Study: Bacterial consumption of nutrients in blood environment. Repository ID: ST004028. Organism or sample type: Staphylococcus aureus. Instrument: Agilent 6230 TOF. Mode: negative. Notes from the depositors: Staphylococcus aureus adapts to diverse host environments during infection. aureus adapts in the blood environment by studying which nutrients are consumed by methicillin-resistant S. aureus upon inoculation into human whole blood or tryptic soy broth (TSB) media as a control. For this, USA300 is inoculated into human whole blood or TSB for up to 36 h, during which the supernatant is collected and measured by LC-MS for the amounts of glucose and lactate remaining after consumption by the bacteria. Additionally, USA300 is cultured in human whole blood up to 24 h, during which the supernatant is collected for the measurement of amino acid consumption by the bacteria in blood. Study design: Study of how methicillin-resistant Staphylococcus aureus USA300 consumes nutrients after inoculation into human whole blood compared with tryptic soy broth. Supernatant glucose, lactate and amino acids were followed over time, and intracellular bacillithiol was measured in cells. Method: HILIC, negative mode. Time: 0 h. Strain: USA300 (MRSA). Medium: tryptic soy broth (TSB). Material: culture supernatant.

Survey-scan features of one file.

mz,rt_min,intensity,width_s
212.963,13.23,1.8e4,35
272.965,13.23,7.7e3,60
232.939,13.23,6.8e3,21
307.937,13.24,1.3e4,124
357.034,13.24,1.2e4,87
359.104,13.24,7.9e3,11
162.908,13.26,1.7e4,17
63.983,13.26,8.3e3,99
274.952,13.28,1.4e4,69
136.888,13.29,1.3e4,128
144.922,13.31,3.5e4,163
232.936,13.31,6.6e3,12
292.940,13.33,6.7e3,114
134.890,13.34,3.3e4,161
246.926,13.34,2.8e4,13
154.910,13.34,7.9e3,14
228.971,13.38,3.7e4,20
308.938,13.38,1.7e4,126
296.904,13.38,1.3e4,10
314.926,13.38,6.7e3,22
186.916,13.38,6.5e3,38
112.937,13.39,1.6e4,7
1037.998,13.39,7.1e3,34
236.960,13.41,1.2e4,28
985.462,13.41,9.7e3,14
90.136,13.44,1.2e4,8
296.937,13.44,1.1e4,10
137.005,13.46,6.9e3,39
298.921,13.46,6.8e3,9
407.168,13.46,6.6e3,61
1050.982,13.48,8.3e3,15
1021.635,13.49,8.4e3,8
414.988,13.51,6.9e3,35
111.862,13.54,9.8e3,8
296.904,13.58,1.3e4,13
296.975,13.59,1.2e4,134
212.961,13.59,1.2e4,6
222.902,13.61,7.5e3,38
374.923,13.71,1.8e4,149
90.133,13.74,1.2e4,13
1021.654,13.74,8.9e3,13
268.802,13.74,6.4e3,14
265.851,13.76,8.7e3,153
153.867,13.77,1.1e4,140
252.987,13.77,7.2e3,46
246.930,13.79,1.5e4,23
236.965,13.81,1.0e4,79
212.963,13.81,9.1e3,32
90.135,13.82,1.3e4,15
298.910,13.82,6.7e3,20
111.864,13.89,1.1e4,8
209.833,13.92,1.3e4,142
1037.992,13.96,7.6e3,33
222.897,13.96,7.0e3,30
155.866,13.97,8.5e3,142
215.870,14.06,6.9e3,149
272.964,14.07,6.6e3,22
252.983,14.11,8.5e3,37
163.896,14.12,1.1e4,174
111.868,14.16,9.9e3,12
280.937,14.17,1.4e4,157
296.908,14.19,1.4e4,37
218.960,14.19,1.1e4,86
1021.650,14.19,8.9e3,12
246.927,14.21,1.4e4,141
90.132,14.22,1.3e4,13
330.920,14.22,1.3e4,131
253.828,14.22,7.8e3,67
210.961,14.24,2.5e4,87
197.023,14.37,8.9e3,100
340.927,14.37,7.7e3,80
212.961,14.39,6.4e3,8
252.982,14.41,8.3e3,83
267.848,14.42,6.7e3,122
357.027,14.47,8.5e3,12
132.921,14.52,1.4e4,8
154.896,14.52,8.7e3,28
111.865,14.56,1.0e4,8
357.024,14.62,8.4e3,26
116.928,14.67,1.2e4,144
414.974,14.67,7.7e3,49
210.960,14.69,2.6e4,8
218.960,14.69,1.0e4,15
111.872,14.69,1.0e4,6
156.014,14.71,6.6e3,111
164.937,14.74,1.3e4,8
145.923,14.76,6.6e3,163
132.921,14.77,1.3e4,10
172.830,14.79,4.8e4,117
137.005,14.79,6.4e3,13
340.927,14.82,6.8e3,54
90.133,14.87,1.2e4,21
218.962,14.87,1.1e4,28
253.828,14.87,6.6e3,41
357.018,14.99,7.0e3,10
288.860,15.01,7.3e3,115
272.964,15.01,6.9e3,61
298.903,15.06,7.4e3,28
168.835,15.12,3.9e4,119
414.971,15.19,8.7e3,48
